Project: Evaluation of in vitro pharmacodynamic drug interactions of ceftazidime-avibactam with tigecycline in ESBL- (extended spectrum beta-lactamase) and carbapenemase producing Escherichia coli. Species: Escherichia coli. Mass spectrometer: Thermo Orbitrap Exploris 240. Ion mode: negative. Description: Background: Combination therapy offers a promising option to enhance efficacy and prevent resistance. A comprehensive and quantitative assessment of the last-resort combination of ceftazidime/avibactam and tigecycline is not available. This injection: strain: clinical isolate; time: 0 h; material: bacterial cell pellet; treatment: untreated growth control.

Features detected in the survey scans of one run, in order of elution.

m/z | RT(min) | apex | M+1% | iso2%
167.8518 | 6.15 | 2.1e5 | - | -
283.7544 | 6.15 | 1.4e5 | - | -
163.8967 | 6.15 | 1.2e5 | - | -
109.0409 | 6.15 | 1.1e5 | - | -
266.7239 | 6.15 | 1.1e5 | - | -
212.7860 | 6.16 | 2.0e6 | - | -
141.0171 | 6.16 | 1.9e6 | - | -
262.7284 | 6.16 | 1.7e6 | 7 | 33
222.7650 | 6.16 | 1.3e6 | - | -
256.7354 | 6.16 | 9.4e5 | - | -
304.6805 | 6.16 | 8.0e5 | 5 | 70
78.9190 | 6.16 | 6.7e5 | - | -
220.7670 | 6.16 | 5.2e5 | - | -
308.6763 | 6.16 | 2.2e5 | - | -
226.7612 | 6.16 | 2.0e5 | - | -
377.8218 | 6.16 | 1.8e5 | - | -
379.8196 | 6.16 | 1.7e5 | - | -
300.6849 | 6.16 | 1.5e5 | - | -
165.8946 | 6.16 | 1.2e5 | - | -
202.0265 | 6.17 | 2.1e5 | - | -
61.0181 | 6.18 | 2.2e6 | - | -
337.8674 | 6.18 | 1.6e5 | - | -
178.8155 | 6.19 | 1.3e6 | - | -
176.8176 | 6.19 | 7.6e5 | - | -
333.8718 | 6.19 | 5.2e5 | 7 | 71
180.8132 | 6.19 | 3.8e5 | - | -
331.8743 | 6.19 | 3.0e5 | - | -
73.0296 | 6.20 | 5.0e5 | - | -
106.0412 | 6.21 | 2.7e5 | - | -
282.0845 | 6.21 | 1.3e5 | 13 | -
356.1721 | 6.23 | 1.6e5 | - | -
291.0989 | 6.23 | 1.2e5 | 20 | -
239.0354 | 6.24 | 4.2e5 | - | -
176.8263 | 6.24 | 2.6e5 | - | -
283.9078 | 6.24 | 2.4e5 | - | -
252.0348 | 6.25 | 2.4e5 | - | -
136.8633 | 6.25 | 2.1e5 | - | -
212.0164 | 6.25 | 1.6e5 | - | -
289.9216 | 6.26 | 1.5e6 | 6 | 46
148.0440 | 6.26 | 1.4e6 | 5 | 4
287.9246 | 6.26 | 1.2e6 | - | -
236.0608 | 6.26 | 5.5e5 | - | -
293.9174 | 6.26 | 2.7e5 | - | -
296.0694 | 6.26 | 2.0e5 | 16 | -
347.0789 | 6.26 | 1.9e5 | - | -
153.0608 | 6.26 | 1.9e5 | - | -
281.9108 | 6.26 | 1.8e5 | - | -
132.8680 | 6.27 | 9.6e5 | - | -
134.8651 | 6.27 | 5.2e5 | - | -
156.0536 | 6.27 | 4.6e5 | - | -
153.0544 | 6.27 | 4.4e5 | - | -
331.1047 | 6.27 | 3.0e5 | - | -
73.0296 | 6.28 | 4.5e5 | - | -
136.8634 | 6.28 | 2.5e5 | - | -
134.8652 | 6.29 | 4.9e5 | - | -
176.8263 | 6.29 | 3.4e5 | - | -
281.0992 | 6.30 | 1.9e6 | 10 | 2
132.8680 | 6.31 | 8.3e5 | - | -
351.9709 | 6.31 | 3.0e5 | 11 | -
254.0803 | 6.31 | 1.7e5 | 12 | -
437.2146 | 6.31 | 1.7e5 | 19 | -
61.0182 | 6.32 | 2.1e6 | - | -
141.0171 | 6.33 | 1.9e6 | - | -
353.9679 | 6.33 | 3.7e5 | 11 | 56
197.8524 | 6.34 | 1.8e6 | - | -
124.9916 | 6.34 | 4.4e5 | - | -
61.0182 | 6.36 | 2.1e6 | - | -
73.0296 | 6.40 | 4.6e5 | - | -
156.9911 | 6.41 | 5.8e5 | - | -
61.0182 | 6.42 | 2.1e6 | - | -
141.0171 | 6.42 | 1.9e6 | - | -
173.8314 | 6.42 | 3.9e5 | - | -
89.0245 | 6.44 | 6.3e5 | - | -
195.8554 | 6.45 | 2.2e6 | - | -
61.0182 | 6.48 | 2.2e6 | - | -
132.8680 | 6.48 | 7.3e5 | - | -
201.8484 | 6.48 | 4.2e5 | - | -
175.8285 | 6.48 | 1.2e5 | - | -
141.0171 | 6.49 | 2.1e6 | - | -
61.0181 | 6.51 | 2.0e6 | - | -
176.8263 | 6.52 | 6.0e5 | - | -
173.8314 | 6.52 | 4.3e5 | - | -
61.0182 | 6.53 | 2.0e6 | - | -
223.7986 | 6.55 | 1.3e5 | - | -
61.0182 | 6.56 | 2.1e6 | - | -
73.0295 | 6.56 | 5.1e5 | - | -
160.0618 | 6.56 | 1.6e5 | 10 | -
221.8007 | 6.56 | 1.1e5 | - | -
61.0181 | 6.59 | 2.0e6 | - | -
156.9911 | 6.59 | 5.3e5 | - | -
184.0287 | 6.60 | 1.1e5 | - | -
146.9661 | 6.62 | 1.6e6 | - | -
132.8680 | 6.63 | 6.4e5 | - | -
73.0296 | 6.63 | 5.6e5 | - | -
215.0233 | 6.63 | 1.3e5 | - | -
61.0182 | 6.65 | 2.1e6 | - | -
121.0886 | 6.65 | 4.3e5 | - | -
156.9911 | 6.66 | 5.6e5 | - | -
121.0886 | 6.71 | 1.2e6 | - | -
132.8680 | 6.72 | 6.6e5 | - | -
61.0182 | 6.75 | 2.1e6 | - | -
288.1932 | 6.75 | 4.2e5 | 13 | -
264.1486 | 6.75 | 2.7e5 | 12 | 35
291.1677 | 6.75 | 1.9e5 | 11 | -
170.9971 | 6.76 | 8.3e5 | 3 | 4
106.0412 | 6.76 | 5.0e5 | - | -
320.0814 | 6.76 | 1.1e5 | - | -
116.0719 | 6.78 | 1.7e6 | - | -
132.8680 | 6.79 | 6.6e5 | - | -
215.1291 | 6.79 | 3.4e5 | 11 | -
61.0182 | 6.80 | 2.0e6 | - | -
179.0383 | 6.80 | 1.1e5 | - | -
61.0182 | 6.83 | 2.0e6 | - | -
213.1247 | 6.84 | 5.8e5 | - | -
156.9911 | 6.84 | 4.5e5 | - | -
120.0853 | 6.84 | 3.4e5 | - | -
121.0297 | 6.85 | 9.8e5 | 6 | -
172.8324 | 6.85 | 3.3e5 | - | -
145.0144 | 6.85 | 1.1e5 | - | -
146.9662 | 6.87 | 1.6e6 | - | -
141.0171 | 6.87 | 1.4e6 | - | -
132.8680 | 6.87 | 6.8e5 | - | -
61.0182 | 6.89 | 2.1e6 | - | -
173.8315 | 6.89 | 1.8e5 | - | -
356.1722 | 6.90 | 1.5e5 | 26 | -
120.0853 | 6.91 | 4.3e5 | - | -
203.0918 | 6.91 | 3.2e5 | - | -
219.0657 | 6.91 | 1.3e5 | - | -
198.0750 | 6.91 | 1.2e5 | - | -
134.8948 | 6.93 | 8.8e5 | - | -
119.9472 | 6.93 | 1.5e5 | - | -
143.0351 | 6.94 | 1.1e5 | - | -
136.8919 | 6.95 | 2.6e5 | - | -
194.9061 | 6.95 | 2.2e5 | - | -
106.0412 | 6.99 | 8.1e5 | - | -
73.0296 | 6.99 | 7.1e5 | - | -
171.0665 | 6.99 | 5.6e5 | 9 | -
171.8344 | 6.99 | 1.7e5 | - | -
127.0015 | 7.00 | 2.2e5 | - | -
167.8370 | 7.01 | 2.7e5 | - | -
169.8340 | 7.01 | 2.2e5 | - | -
209.9493 | 7.01 | 2.2e5 | 12 | 20
103.0402 | 7.01 | 2.1e5 | - | -
116.9287 | 7.01 | 1.2e5 | - | -
190.8595 | 7.01 | 1.1e5 | - | -
208.9348 | 7.02 | 3.2e5 | - | -
165.8376 | 7.02 | 2.2e5 | - | -
163.8406 | 7.02 | 2.1e5 | - | -
286.9122 | 7.02 | 1.4e5 | - | -
210.9318 | 7.02 | 1.3e5 | - | -
119.0730 | 7.03 | 3.0e5 | - | -
158.9393 | 7.03 | 1.2e5 | - | -
136.8634 | 7.04 | 1.8e5 | - | -
61.0182 | 7.06 | 2.1e6 | - | -
187.0101 | 7.08 | 1.3e5 | 15 | -
132.8680 | 7.09 | 8.2e5 | - | -
179.0383 | 7.09 | 1.2e5 | - | -
180.9238 | 7.11 | 1.3e5 | - | -
61.0182 | 7.12 | 2.1e6 | - | -
156.9911 | 7.12 | 7.9e5 | - | -
137.1047 | 7.12 | 4.5e5 | - | -
134.8651 | 7.13 | 4.1e5 | - | -
114.0562 | 7.15 | 1.5e6 | - | -
61.0182 | 7.17 | 2.1e6 | - | -
156.9911 | 7.17 | 8.9e5 | - | -
136.8634 | 7.18 | 2.3e5 | - | -
132.8680 | 7.19 | 8.5e5 | - | -
173.8315 | 7.19 | 4.7e5 | - | -
118.0696 | 7.19 | 1.3e5 | - | -
114.0562 | 7.20 | 1.9e6 | - | -
261.0847 | 7.20 | 1.4e5 | - | -
258.9327 | 7.20 | 1.3e5 | - | -
254.9369 | 7.21 | 7.1e5 | 9 | 41
252.9399 | 7.21 | 6.3e5 | - | -
171.8345 | 7.21 | 5.1e5 | - | -
247.9231 | 7.21 | 3.2e5 | 5 | 103
201.0761 | 7.21 | 2.3e5 | - | -
194.8778 | 7.21 | 1.1e5 | - | -
156.9911 | 7.22 | 9.7e5 | - | -
277.1196 | 7.22 | 1.4e5 | 16 | -
125.9006 | 7.22 | 1.2e5 | - | -
61.0182 | 7.23 | 2.1e6 | - | -
197.8524 | 7.23 | 1.2e6 | 6 | 22
195.8554 | 7.23 | 9.6e5 | - | -
201.8484 | 7.23 | 1.8e5 | - | -
244.9655 | 7.23 | 1.7e5 | 12 | -
251.9176 | 7.23 | 1.7e5 | - | -
114.0562 | 7.24 | 2.0e6 | 5 | -
217.0032 | 7.24 | 9.7e5 | - | -
235.9739 | 7.24 | 4.6e5 | - | -
199.0727 | 7.24 | 1.3e5 | - | -
156.9911 | 7.26 | 9.6e5 | 5 | -
134.8948 | 7.26 | 4.8e5 | - | -
240.9698 | 7.26 | 4.4e5 | 7 | 55
202.0265 | 7.26 | 3.8e5 | 16 | -
164.8363 | 7.26 | 3.7e5 | - | -
234.9760 | 7.26 | 2.9e5 | - | -
236.9715 | 7.26 | 1.5e5 | - | -
249.9410 | 7.26 | 1.3e5 | - | -
173.8314 | 7.27 | 8.6e5 | - | -
203.0233 | 7.27 | 3.4e5 | - | -
365.8959 | 7.27 | 2.7e5 | - | -
367.8930 | 7.27 | 2.1e5 | - | -
299.8663 | 7.27 | 1.3e5 | - | -
242.9271 | 7.27 | 1.2e5 | - | -
123.9022 | 7.28 | 2.6e5 | - | -
188.0930 | 7.28 | 2.4e5 | 12 | -
247.9439 | 7.28 | 2.2e5 | - | -
297.8693 | 7.28 | 1.4e5 | - | -
170.8636 | 7.28 | 1.2e5 | - | -
201.8022 | 7.29 | 7.7e5 | - | -
193.8158 | 7.29 | 4.4e5 | - | -
187.8612 | 7.29 | 2.8e5 | - | -
189.8582 | 7.29 | 2.2e5 | - | -
132.8680 | 7.30 | 1.6e6 | - | -
153.8688 | 7.30 | 1.1e6 | - | -
155.8659 | 7.30 | 7.2e5 | - | -
136.8634 | 7.30 | 4.1e5 | - | -
190.8595 | 7.30 | 1.7e5 | - | -
166.8334 | 7.30 | 1.3e5 | - | -
157.8629 | 7.30 | 1.3e5 | - | -
176.8263 | 7.31 | 2.2e6 | - | -
134.8948 | 7.31 | 1.3e6 | - | -
134.8651 | 7.31 | 7.1e5 | - | -
175.8285 | 7.31 | 4.7e5 | - | -
229.0831 | 7.31 | 2.9e5 | 10 | -
178.8233 | 7.31 | 2.2e5 | - | -
172.7993 | 7.31 | 1.3e5 | - | -
171.0664 | 7.31 | 1.1e5 | - | -
255.8223 | 7.32 | 2.2e6 | - | -
174.8272 | 7.32 | 1.6e6 | - | -
259.8163 | 7.32 | 6.8e5 | - | -
189.8616 | 7.32 | 3.3e5 | - | -
261.8925 | 7.32 | 2.6e5 | - | -
263.8896 | 7.32 | 2.1e5 | - | -
265.0378 | 7.32 | 1.7e5 | - | -
144.0668 | 7.32 | 1.6e5 | - | -
256.8221 | 7.32 | 1.4e5 | - | -
215.1291 | 7.32 | 1.4e5 | - | -
171.8315 | 7.32 | 1.3e5 | - | -
214.9929 | 7.32 | 1.1e5 | - | -
61.0182 | 7.33 | 2.1e6 | - | -
257.8193 | 7.33 | 2.0e6 | - | -
209.9492 | 7.33 | 1.9e6 | 12 | 14
167.8346 | 7.33 | 1.5e6 | 10 | 15
166.8352 | 7.33 | 1.1e6 | - | -
92.9281 | 7.33 | 7.9e5 | - | -
136.8634 | 7.33 | 3.9e5 | - | -
194.9060 | 7.33 | 3.3e5 | - | -
219.8455 | 7.33 | 3.0e5 | - | -
135.8950 | 7.33 | 2.0e5 | - | -
221.8426 | 7.33 | 1.7e5 | - | -
106.0412 | 7.33 | 1.6e5 | - | -
258.8191 | 7.33 | 1.5e5 | - | -
253.8269 | 7.33 | 1.4e5 | - | -
179.9558 | 7.33 | 1.4e5 | 19 | 59
191.8589 | 7.33 | 1.2e5 | - | -
186.9249 | 7.34 | 1.8e5 | - | -
212.9958 | 7.34 | 1.5e5 | - | -
159.9057 | 7.35 | 8.3e5 | 8 | 8
136.8919 | 7.35 | 4.4e5 | - | -
174.8396 | 7.35 | 1.7e5 | - | -
133.8872 | 7.35 | 1.3e5 | - | -
134.8838 | 7.40 | 1.7e5 | - | -
132.8680 | 7.42 | 9.4e5 | - | -
144.8699 | 7.42 | 1.2e5 | - | -
152.0025 | 7.43 | 2.5e5 | - | -
186.0869 | 7.44 | 1.8e6 | - | -
152.9368 | 7.44 | 2.5e5 | - | -
336.8988 | 7.44 | 2.3e5 | - | -
106.0412 | 7.44 | 1.8e5 | - | -
146.8670 | 7.44 | 1.2e5 | - | -
250.9454 | 7.45 | 1.1e5 | - | -
276.9318 | 7.46 | 5.2e5 | - | -
92.9281 | 7.47 | 1.6e6 | - | -
330.9192 | 7.47 | 1.2e6 | - | -
312.9086 | 7.47 | 8.8e5 | - | -
258.9212 | 7.47 | 6.9e5 | - | -
159.8454 | 7.47 | 6.9e5 | - | -
332.9163 | 7.47 | 5.2e5 | 16 | 10
128.0355 | 7.47 | 4.4e5 | - | -
300.9681 | 7.47 | 3.1e5 | - | -
311.9123 | 7.47 | 2.4e5 | - | -
169.8317 | 7.47 | 1.5e5 | - | -
380.9059 | 7.47 | 1.5e5 | - | -
251.9454 | 7.47 | 1.4e5 | - | -
275.9355 | 7.47 | 1.4e5 | - | -
259.9208 | 7.47 | 1.3e5 | - | -
173.9577 | 7.47 | 1.2e5 | - | -
137.9868 | 7.47 | 1.1e5 | - | -
94.9252 | 7.48 | 1.0e6 | - | -
172.9581 | 7.48 | 7.6e5 | - | -
254.9388 | 7.48 | 2.2e5 | - | -
166.9840 | 7.48 | 1.7e5 | - | -
210.9318 | 7.49 | 1.1e6 | - | -
286.9122 | 7.49 | 6.1e5 | - | -
252.9418 | 7.49 | 5.6e5 | - | -
329.9229 | 7.49 | 3.0e5 | - | -
329.1529 | 7.49 | 2.5e5 | - | -
96.9222 | 7.49 | 2.0e5 | - | -
222.9909 | 7.49 | 1.6e5 | - | -
328.1688 | 7.49 | 1.2e5 | - | -
211.9316 | 7.49 | 1.2e5 | - | -
236.1056 | 7.49 | 1.1e5 | - | -
60.0174 | 7.50 | 1.8e6 | - | -
161.8425 | 7.50 | 8.0e5 | - | -
217.0486 | 7.50 | 4.9e5 | 8 | 31
314.9056 | 7.50 | 3.9e5 | - | -
220.9712 | 7.50 | 3.4e5 | - | -
154.9476 | 7.50 | 2.2e5 | - | -
269.1033 | 7.50 | 1.7e5 | - | -
199.9541 | 7.50 | 1.5e5 | - | -
241.0015 | 7.50 | 1.4e5 | - | -
280.0097 | 7.51 | 6.7e5 | 18 | 80
278.9751 | 7.51 | 3.8e5 | - | -
215.0330 | 7.51 | 3.7e5 | 15 | -
331.9192 | 7.51 | 2.8e5 | - | -
241.0307 | 7.51 | 2.1e5 | - | -
197.0570 | 7.51 | 2.0e5 | - | -
174.9644 | 7.51 | 1.4e5 | - | -
262.0166 | 7.51 | 1.3e5 | - | -
198.9545 | 7.52 | 1.6e6 | - | -
180.0668 | 7.52 | 1.5e6 | 10 | -
293.1761 | 7.52 | 1.2e6 | 19 | -
314.9580 | 7.52 | 1.1e6 | - | -
276.9781 | 7.52 | 9.5e5 | - | -
250.9818 | 7.52 | 9.0e5 | 3 | 43
222.0636 | 7.52 | 8.2e5 | - | -
316.9549 | 7.52 | 7.0e5 | - | -
171.8344 | 7.52 | 6.7e5 | - | -
185.0837 | 7.52 | 5.8e5 | - | -
232.9249 | 7.52 | 5.5e5 | - | -
197.9581 | 7.52 | 3.4e5 | - | -
313.9601 | 7.52 | 3.2e5 | - | -
173.0044 | 7.52 | 3.2e5 | - | -
235.0825 | 7.52 | 3.0e5 | - | -
315.9565 | 7.52 | 2.9e5 | - | -
244.0456 | 7.52 | 2.7e5 | - | -
321.9509 | 7.52 | 2.5e5 | - | -
199.0458 | 7.52 | 2.5e5 | - | -
275.9818 | 7.52 | 2.4e5 | - | -
313.9086 | 7.52 | 2.2e5 | - | -
196.9945 | 7.52 | 2.2e5 | - | -
319.9540 | 7.52 | 2.0e5 | - | -
300.0410 | 7.52 | 1.9e5 | - | -
319.0080 | 7.52 | 1.8e5 | - | -
284.0041 | 7.52 | 1.8e5 | - | -
323.9486 | 7.52 | 1.8e5 | - | -
222.9682 | 7.52 | 1.6e5 | - | -
277.9779 | 7.52 | 1.6e5 | - | -
203.1040 | 7.52 | 1.6e5 | - | -
175.0014 | 7.52 | 1.3e5 | - | -
308.9378 | 7.52 | 1.3e5 | - | -
287.9117 | 7.52 | 1.3e5 | - | -
431.1274 | 7.52 | 1.2e5 | - | -
368.0384 | 7.52 | 1.1e5 | - | -
265.0378 | 7.52 | 1.1e5 | - | -
133.0523 | 7.53 | 8.5e5 | - | -
260.0195 | 7.53 | 3.2e5 | - | -
224.0607 | 7.53 | 3.1e5 | - | -
209.9344 | 7.53 | 2.9e5 | - | -
234.9312 | 7.53 | 2.2e5 | - | -
169.0604 | 7.53 | 1.5e5 | - | -
268.9015 | 7.53 | 1.5e5 | - | -
164.0123 | 7.53 | 1.3e5 | - | -
186.0925 | 7.53 | 1.2e5 | - | -
317.9527 | 7.53 | 1.2e5 | - | -
318.9519 | 7.53 | 1.1e5 | - | -
217.0300 | 7.54 | 1.1e5 | - | -
229.0832 | 7.56 | 1.9e6 | 10 | -
133.0523 | 7.56 | 5.8e5 | - | -
185.0570 | 7.56 | 3.0e5 | - | -
231.0720 | 7.56 | 1.4e5 | - | -
70.9462 | 7.56 | 1.2e5 | - | -
277.9315 | 7.56 | 1.1e5 | - | -
164.8398 | 7.58 | 1.7e6 | - | -
60.0174 | 7.58 | 1.6e6 | - | -
117.0195 | 7.58 | 1.1e6 | - | -
132.8680 | 7.58 | 8.5e5 | - | -
154.9340 | 7.58 | 2.1e5 | - | -
257.9249 | 7.59 | 1.7e5 | - | -
128.8923 | 7.60 | 2.1e6 | - | -
188.0932 | 7.60 | 2.2e5 | - | -
89.0245 | 7.61 | 9.4e5 | - | -
288.9091 | 7.61 | 2.6e5 | - | -
201.0883 | 7.61 | 1.2e5 | - | -
224.0405 | 7.62 | 4.3e5 | - | -
170.0921 | 7.63 | 5.5e5 | - | -
102.0198 | 7.63 | 4.8e5 | - | -
183.9309 | 7.63 | 3.1e5 | - | -
302.0179 | 7.63 | 1.3e5 | - | -
296.1385 | 7.65 | 1.5e5 | - | -
164.8398 | 7.66 | 2.4e6 | - | -
167.8347 | 7.66 | 1.3e6 | - | -
136.8634 | 7.66 | 3.2e5 | - | -
249.1265 | 7.66 | 1.8e5 | - | -
156.0436 | 7.67 | 2.1e6 | 4 | 32
173.8314 | 7.67 | 1.0e6 | 2 | 32
217.0200 | 7.67 | 1.3e5 | - | -
164.8363 | 7.68 | 2.2e6 | - | -
